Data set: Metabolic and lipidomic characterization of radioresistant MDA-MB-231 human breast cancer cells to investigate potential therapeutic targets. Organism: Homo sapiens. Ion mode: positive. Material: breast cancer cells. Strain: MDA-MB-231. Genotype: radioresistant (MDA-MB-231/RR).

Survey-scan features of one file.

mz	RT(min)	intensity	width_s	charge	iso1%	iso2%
623.6	1.30	2.0e4	1	-	-	-
629.2	1.30	1.8e4	4	-	-	-
1084.2	1.30	1.7e4	1	1	97	-
576.7	1.30	2.8e4	4	-	-	-
1035.5	1.30	2.7e4	7	-	-	-
818.2	1.30	2.7e4	1	-	-	-
612.1	1.30	2.6e4	16	-	-	-
613.0	1.30	2.5e4	7	-	-	-
1008.6	1.30	2.4e4	6	-	-	-
614.4	1.30	1.9e4	1	-	-	-
811.6	1.30	1.9e4	6	-	-	-
688.1	1.30	1.8e4	7	-	-	-
826.4	1.30	1.8e4	3	-	-	-
577.0	1.30	2.6e4	4	-	-	-
735.6	1.30	1.9e4	3	-	-	-
606.4	1.30	1.8e4	7	-	-	-
746.1	1.30	1.8e4	2	-	-	-
798.5	1.30	1.8e4	5	-	-	-
1156.4	1.30	1.8e4	2	-	-	-
1041.8	1.30	1.8e4	4	-	-	-
1009.0	1.30	3.4e4	2	1	82	-
766.3	1.30	2.3e4	6	-	-	-
721.0	1.30	2.0e4	1	-	-	-
1040.2	1.30	1.9e4	5	-	-	-
850.0	1.30	1.8e4	1	-	-	-
615.0	1.31	2.5e4	4	-	-	-
791.0	1.31	2.5e4	3	-	-	-
1168.1	1.31	2.2e4	4	-	-	-
1039.6	1.31	2.1e4	3	-	-	-
1039.8	1.31	1.7e4	1	-	-	-
774.2	1.31	3.1e4	2	-	-	-
798.8	1.31	2.9e4	9	-	-	-
1036.7	1.31	2.6e4	6	-	-	-
595.8	1.31	2.3e4	9	-	-	-
792.5	1.31	2.3e4	14	-	-	-
627.1	1.31	2.3e4	10	-	-	-
777.3	1.31	2.2e4	7	-	-	-
773.6	1.31	2.1e4	4	-	-	-
614.0	1.31	1.8e4	5	-	-	-
733.5	1.31	3.2e4	5	-	-	-
1035.4	1.31	2.7e4	6	-	-	-
778.2	1.31	2.0e4	7	-	-	-
1168.2	1.31	1.9e4	5	1	59	-
748.6	1.31	1.7e4	2	-	-	-
616.7	1.31	1.7e4	2	-	-	-
590.8	1.31	1.7e4	1	-	-	-
611.2	1.31	3.2e4	5	-	-	-
758.2	1.31	2.3e4	1	-	-	-
1040.3	1.31	2.0e4	2	-	-	-
687.3	1.31	1.9e4	3	-	-	-
826.2	1.31	1.8e4	5	-	-	-
592.7	1.31	3.1e4	12	-	-	-
823.6	1.31	2.1e4	1	-	-	-
833.4	1.31	1.9e4	2	-	-	-
825.9	1.31	1.8e4	4	-	-	-
820.2	1.32	3.4e4	10	-	-	-
578.5	1.32	3.3e4	7	-	-	-
585.1	1.32	2.5e4	7	-	-	-
1038.6	1.32	2.5e4	1	-	-	-
810.6	1.32	2.2e4	0	-	-	-
984.8	1.32	2.1e4	5	-	-	-
565.0	1.32	2.1e4	1	-	-	-
706.5	1.32	2.0e4	9	-	-	-
590.9	1.32	1.9e4	11	-	-	-
606.9	1.32	2.6e4	4	-	-	-
1037.2	1.32	2.4e4	9	-	-	-
592.0	1.32	2.3e4	4	-	-	-
595.6	1.32	2.1e4	1	-	-	-
598.5	1.32	1.9e4	3	-	-	-
1169.2	1.32	1.7e4	5	-	-	-
832.9	1.32	2.7e4	11	-	-	-
504.8	1.32	2.2e4	1	-	-	-
685.5	1.32	1.8e4	2	-	-	-
746.5	1.32	3.4e4	8	-	-	-
594.6	1.32	3.3e4	2	-	-	-
774.9	1.32	2.9e4	17	-	-	-
612.2	1.32	2.8e4	6	-	-	-
593.8	1.32	2.5e4	8	-	-	-
766.5	1.32	2.0e4	8	-	-	-
809.4	1.32	1.9e4	6	-	-	-
791.7	1.32	1.9e4	4	1	75	-
777.0	1.32	1.8e4	1	-	-	-
662.3	1.32	1.7e4	1	-	-	-
733.2	1.32	2.6e4	1	-	-	-
531.8	1.32	2.5e4	1	-	-	-
1034.8	1.32	2.5e4	2	-	-	-
522.5	1.32	2.1e4	5	-	-	-
825.0	1.32	2.1e4	17	-	-	-
833.6	1.32	2.1e4	2	-	-	-
607.6	1.32	2.0e4	5	-	-	-
750.3	1.32	2.0e4	6	-	-	-
784.0	1.32	1.7e4	5	-	-	-
608.9	1.33	3.3e4	15	-	-	-
774.5	1.33	2.6e4	7	-	-	-
1057.4	1.33	2.4e4	4	-	-	-
615.2	1.33	2.2e4	7	-	-	-
628.9	1.33	2.1e4	2	-	-	-
643.3	1.33	2.0e4	2	-	-	-
821.2	1.33	2.0e4	1	-	-	-
812.3	1.33	2.0e4	7	-	-	-
740.4	1.33	1.9e4	1	-	-	-
671.2	1.33	1.9e4	8	-	-	-
1089.3	1.33	1.8e4	1	-	-	-
799.8	1.33	3.3e4	8	-	-	-
782.4	1.33	3.0e4	5	-	-	-
985.3	1.33	2.6e4	4	-	-	-
669.1	1.33	2.0e4	1	-	-	-
784.3	1.33	2.8e4	7	-	-	-
768.3	1.33	2.8e4	1	-	-	-
744.5	1.33	2.4e4	5	-	-	-
776.3	1.33	2.4e4	6	-	-	-
626.8	1.33	2.1e4	4	-	-	-
628.4	1.33	1.8e4	2	-	-	-
576.4	1.33	2.5e4	6	-	-	-
830.5	1.33	2.0e4	3	-	-	-
809.0	1.33	2.0e4	1	-	-	-
537.2	1.33	2.0e4	5	-	-	-
945.2	1.33	1.9e4	2	-	-	-
735.6	1.33	1.8e4	6	-	-	-
623.0	1.33	2.2e4	12	-	-	-
794.2	1.33	2.0e4	3	-	-	-
807.3	1.33	2.0e4	3	-	-	-
1042.6	1.33	1.9e4	4	-	-	-
834.1	1.33	1.8e4	1	-	-	-
810.6	1.34	3.2e4	3	-	-	-
1035.9	1.34	3.0e4	6	-	-	-
808.5	1.34	2.7e4	4	-	-	-
730.5	1.34	2.2e4	5	1	67	-
794.4	1.34	2.0e4	8	-	-	-
753.4	1.34	1.9e4	1	-	-	-
814.9	1.34	2.9e4	1	-	-	-
684.1	1.34	2.1e4	6	-	-	-
1169.4	1.34	1.9e4	7	-	-	-
984.4	1.34	1.8e4	3	-	-	-
756.6	1.34	1.8e4	8	-	-	-
849.7	1.34	1.7e4	2	-	-	-
1014.0	1.34	3.3e4	5	1	76	-
575.7	1.34	2.1e4	6	-	-	-
748.7	1.34	2.0e4	1	-	-	-
745.4	1.34	2.0e4	2	-	-	-
773.2	1.34	1.9e4	1	-	-	-
770.5	1.34	1.8e4	5	-	-	-
686.1	1.34	1.8e4	9	-	-	-
579.4	1.34	1.8e4	1	-	-	-
1035.5	1.34	2.6e4	4	-	-	-
772.7	1.34	2.1e4	6	-	-	-
1032.8	1.34	1.9e4	1	-	-	-
745.5	1.34	1.8e4	4	-	-	-
754.4	1.34	1.7e4	5	-	-	-
759.8	1.35	2.7e4	1	-	-	-
504.6	1.35	2.3e4	6	-	-	-
676.2	1.35	2.0e4	2	-	-	-
825.2	1.35	2.0e4	2	-	-	-
896.7	1.35	2.0e4	7	1	71	-
1015.3	1.35	2.0e4	4	1	63	-
960.4	1.35	2.0e4	3	-	-	-
600.8	1.35	1.8e4	4	-	-	-
670.8	1.35	1.7e4	1	-	-	-
744.3	1.35	2.2e4	1	-	-	-
836.3	1.35	2.2e4	4	-	-	-
807.7	1.35	1.9e4	3	-	-	-
1155.9	1.35	1.9e4	5	1	85	-
821.6	1.35	1.8e4	0	-	-	-
743.4	1.35	1.7e4	2	-	-	-
703.4	1.35	2.7e4	8	-	-	-
592.3	1.35	2.6e4	9	-	-	-
596.9	1.35	2.0e4	6	-	-	-
824.0	1.35	2.0e4	1	-	-	-
792.9	1.35	1.9e4	5	-	-	-
894.6	1.35	1.9e4	5	-	-	-
796.3	1.35	2.8e4	5	-	-	-
985.0	1.35	2.7e4	1	-	-	-
721.4	1.35	2.7e4	4	-	-	-
811.4	1.35	2.3e4	5	-	-	-
828.5	1.35	2.0e4	2	-	-	-
792.4	1.35	2.0e4	3	-	-	-
1056.0	1.35	1.9e4	6	-	-	-
578.4	1.35	2.9e4	2	-	-	-
705.4	1.35	2.3e4	7	-	-	-
811.5	1.35	2.3e4	9	-	-	-
763.8	1.35	2.2e4	1	-	-	-
780.5	1.35	2.1e4	5	-	-	-
586.2	1.35	2.1e4	1	1	55	-
754.6	1.35	1.8e4	1	-	-	-
904.3	1.35	1.8e4	7	-	-	-
575.1	1.35	1.8e4	4	-	-	-
677.2	1.35	1.7e4	3	-	-	-
640.5	1.36	2.6e4	4	-	-	-
896.2	1.36	2.5e4	4	-	-	-
685.1	1.36	2.2e4	5	-	-	-
564.6	1.36	2.0e4	3	-	-	-
704.7	1.36	2.0e4	2	-	-	-
987.4	1.36	2.0e4	2	-	-	-
835.6	1.36	1.9e4	2	-	-	-
1099.7	1.36	1.8e4	1	-	-	-
1038.7	1.36	1.8e4	1	-	-	-
817.0	1.36	3.0e4	6	-	-	-
734.0	1.36	2.7e4	3	-	-	-
748.5	1.36	2.1e4	3	-	-	-
590.7	1.36	2.0e4	8	-	-	-
851.4	1.36	1.8e4	2	-	-	-
791.3	1.36	1.8e4	2	-	-	-
826.3	1.36	1.7e4	1	-	-	-
759.4	1.36	2.8e4	1	-	-	-
718.4	1.36	2.5e4	10	-	-	-
596.0	1.36	2.1e4	9	-	-	-
577.7	1.36	2.0e4	1	-	-	-
591.4	1.36	2.0e4	5	-	-	-
625.4	1.36	1.9e4	2	-	-	-
1085.9	1.36	1.7e4	3	-	-	-
769.6	1.36	1.7e4	4	-	-	-
578.0	1.36	2.9e4	3	-	-	-
814.8	1.36	2.5e4	5	-	-	-
783.6	1.36	2.4e4	4	-	-	-
812.5	1.36	2.1e4	4	-	-	-
806.3	1.36	1.9e4	12	-	-	-
895.6	1.36	2.8e4	15	-	-	-
592.0	1.36	2.1e4	4	-	-	-
822.9	1.37	2.5e4	11	-	-	-
795.6	1.37	2.0e4	9	-	-	-
733.2	1.37	2.0e4	1	-	-	-
1039.1	1.37	1.8e4	3	-	-	-
1085.0	1.37	1.8e4	1	-	-	-
639.2	1.37	1.8e4	3	-	-	-
642.7	1.37	1.7e4	3	-	-	-
733.6	1.37	3.3e4	4	1	49	-
1036.3	1.37	2.8e4	3	-	-	-
850.5	1.37	2.4e4	3	-	-	-
775.3	1.37	2.1e4	4	-	-	-
828.2	1.37	1.8e4	14	-	-	-
1040.6	1.37	1.7e4	3	-	-	-
785.0	1.37	3.1e4	11	-	-	-
810.5	1.37	2.3e4	2	-	-	-
825.1	1.37	2.3e4	7	-	-	-
757.9	1.37	2.2e4	2	-	-	-
616.0	1.37	2.1e4	1	-	-	-
821.5	1.37	2.0e4	6	-	-	-
766.4	1.37	1.9e4	3	-	-	-
921.6	1.37	1.7e4	1	-	-	-
791.0	1.37	2.4e4	1	-	-	-
704.2	1.37	2.1e4	3	-	-	-
815.0	1.37	1.8e4	1	-	-	-
778.4	1.37	1.8e4	2	-	-	-
785.6	1.37	2.4e4	1	-	-	-
824.0	1.37	2.3e4	7	-	-	-
812.7	1.37	2.2e4	1	-	-	-
822.3	1.37	2.0e4	1	-	-	-
1058.9	1.37	1.9e4	1	-	-	-
598.1	1.37	1.8e4	4	-	-	-
830.4	1.37	1.7e4	2	-	-	-
783.7	1.37	1.7e4	1	-	-	-
814.5	1.38	2.9e4	2	-	-	-
848.0	1.38	2.2e4	1	-	-	-
1168.3	1.38	2.1e4	2	-	-	-
598.7	1.38	1.9e4	16	-	-	-
532.5	1.38	1.8e4	1	-	-	-
1026.3	1.38	1.7e4	1	-	-	-
642.2	1.38	1.7e4	3	-	-	-
776.3	1.38	2.4e4	8	-	-	-
639.1	1.38	2.3e4	9	-	-	-
896.8	1.38	2.2e4	4	-	-	-
1037.2	1.38	2.0e4	1	-	-	-
607.2	1.38	2.0e4	5	-	-	-
522.3	1.38	1.8e4	6	-	-	-
767.1	1.38	1.7e4	2	-	-	-
818.2	1.38	3.2e4	2	-	-	-
1056.1	1.38	1.9e4	4	-	-	-
1054.3	1.38	1.8e4	4	-	-	-
641.1	1.38	2.4e4	10	-	-	-
720.9	1.38	2.4e4	1	-	-	-
480.5	1.38	2.3e4	4	-	-	-
796.5	1.38	2.1e4	6	-	-	-
566.3	1.38	1.8e4	1	-	-	-
1035.7	1.38	2.7e4	13	-	-	-
625.2	1.38	2.4e4	6	-	-	-
735.7	1.38	2.0e4	1	-	-	-
1071.3	1.38	1.9e4	2	-	-	-
820.6	1.39	3.4e4	1	-	-	-
744.5	1.39	2.3e4	1	-	-	-
630.9	1.39	2.1e4	4	-	-	-
799.5	1.39	2.1e4	1	-	-	-
522.7	1.39	1.9e4	1	-	-	-
750.4	1.39	2.3e4	6	-	-	-
606.6	1.39	2.1e4	3	-	-	-
575.7	1.39	1.9e4	1	-	-	-
1026.9	1.39	1.9e4	1	-	-	-
1037.9	1.39	1.8e4	2	-	-	-
842.5	1.39	1.8e4	3	-	-	-
759.5	1.39	3.3e4	11	-	-	-
806.5	1.39	2.3e4	7	1	59	-
1014.6	1.39	2.3e4	2	-	-	-
830.8	1.39	2.1e4	6	-	-	-
614.8	1.39	2.1e4	3	-	-	-
834.3	1.39	2.0e4	8	-	-	-
772.5	1.39	1.9e4	8	-	-	-
705.5	1.39	1.7e4	5	-	-	-
626.9	1.39	3.1e4	1	-	-	-
790.3	1.39	2.9e4	4	-	-	-
580.0	1.39	2.5e4	2	-	-	-
564.3	1.39	2.3e4	4	-	-	-
1129.1	1.39	2.0e4	1	-	-	-
684.1	1.39	2.0e4	5	-	-	-
676.5	1.39	1.8e4	3	-	-	-
897.2	1.39	1.7e4	2	-	-	-
985.3	1.39	2.9e4	9	-	-	-
775.8	1.39	2.4e4	4	-	-	-
777.0	1.39	2.2e4	1	1	72	-
537.4	1.39	2.1e4	2	-	-	-
626.1	1.39	2.0e4	5	-	-	-
1035.6	1.40	2.8e4	1	-	-	-
752.3	1.40	2.3e4	6	-	-	-
1039.5	1.40	2.1e4	6	-	-	-
805.8	1.40	1.8e4	7	-	-	-
849.2	1.40	1.8e4	3	-	-	-
789.7	1.40	3.0e4	4	-	-	-
585.2	1.40	2.7e4	6	-	-	-
799.2	1.40	2.5e4	7	-	-	-
579.5	1.40	2.3e4	7	-	-	-
641.2	1.40	2.1e4	3	-	-	-
533.2	1.40	1.9e4	4	-	-	-
814.9	1.40	3.1e4	2	-	-	-
704.5	1.40	2.3e4	10	-	-	-
783.4	1.40	2.1e4	7	-	-	-
670.7	1.40	2.1e4	1	-	-	-
685.1	1.40	2.1e4	5	-	-	-
795.3	1.40	1.9e4	4	-	-	-
808.6	1.40	3.2e4	5	-	-	-
563.4	1.40	3.0e4	4	-	-	-
613.0	1.40	2.6e4	12	-	-	-
834.3	1.40	2.4e4	9	-	-	-
747.5	1.40	2.3e4	6	-	-	-
850.1	1.40	2.2e4	2	-	-	-
838.7	1.40	2.1e4	5	-	-	-
684.1	1.40	1.9e4	3	-	-	-
730.5	1.40	1.9e4	3	-	-	-
677.0	1.40	1.8e4	4	-	-	-
590.8	1.40	2.1e4	11	-	-	-
835.7	1.40	1.9e4	3	-	-	-
775.6	1.40	1.9e4	3	-	-	-
895.1	1.40	1.8e4	3	-	-	-
797.7	1.41	2.4e4	9	-	-	-
1034.3	1.41	2.1e4	4	-	-	-
796.2	1.41	2.1e4	10	-	-	-
766.4	1.41	2.1e4	3	-	-	-
775.5	1.41	2.1e4	6	-	-	-
627.2	1.41	1.8e4	1	-	-	-
1036.3	1.41	2.9e4	12	-	-	-
811.4	1.41	2.2e4	4	1	82	-
706.6	1.41	2.1e4	10	-	-	-
600.6	1.41	1.7e4	6	-	-	-
791.5	1.41	1.7e4	1	-	-	-
734.7	1.41	2.6e4	2	-	-	-
766.1	1.41	2.0e4	2	-	-	-
831.6	1.41	2.0e4	2	-	-	-
791.3	1.41	1.8e4	4	-	-	-
640.7	1.41	1.7e4	2	-	-	-
1040.2	1.41	1.7e4	3	-	-	-
832.0	1.41	2.9e4	10	-	-	-
1168.3	1.41	2.3e4	1	-	-	-
597.4	1.41	2.0e4	1	-	-	-
843.5	1.41	1.9e4	5	-	-	-
763.4	1.41	1.8e4	5	1	62	-
828.3	1.41	1.7e4	1	-	-	-
763.0	1.41	1.7e4	1	1	65	-
593.2	1.41	2.7e4	6	-	-	-
594.2	1.41	2.7e4	2	-	-	-
625.0	1.41	2.7e4	11	-	-	-
1008.6	1.41	2.2e4	3	-	-	-
758.0	1.41	2.2e4	3	-	-	-
608.2	1.41	1.9e4	1	-	-	-
1156.0	1.41	1.9e4	1	-	-	-
1041.2	1.41	1.8e4	5	-	-	-
792.4	1.41	1.8e4	3	-	-	-
782.8	1.42	2.6e4	5	-	-	-
522.4	1.42	2.4e4	5	-	-	-
777.2	1.42	2.0e4	4	-	-	-
667.8	1.42	1.8e4	1	-	-	-
508.6	1.42	2.6e4	3	-	-	-
614.7	1.42	2.5e4	6	-	-	-
719.5	1.42	2.0e4	7	-	-	-
734.9	1.42	1.7e4	1	-	-	-
821.2	1.42	3.0e4	2	-	-	-
718.4	1.42	2.8e4	4	1	69	-
768.5	1.42	2.6e4	5	1	74	-
810.6	1.42	2.6e4	8	1	79	-
835.1	1.42	2.4e4	5	-	-	-
825.7	1.42	2.2e4	4	-	-	-
849.6	1.42	2.1e4	2	-	-	-
632.6	1.42	2.1e4	2	-	-	-
766.5	1.42	2.0e4	2	-	-	-
606.7	1.42	2.0e4	11	-	-	-
599.1	1.42	2.0e4	3	-	-	-
730.4	1.42	1.9e4	6	1	75	-
807.4	1.42	1.9e4	1	-	-	-
814.9	1.42	3.0e4	13	-	-	-
985.4	1.42	3.0e4	3	-	-	-
1019.7	1.42	2.4e4	3	-	-	-
1041.4	1.42	2.2e4	2	-	-	-
773.5	1.42	2.0e4	3	-	-	-
792.3	1.42	2.0e4	4	-	-	-
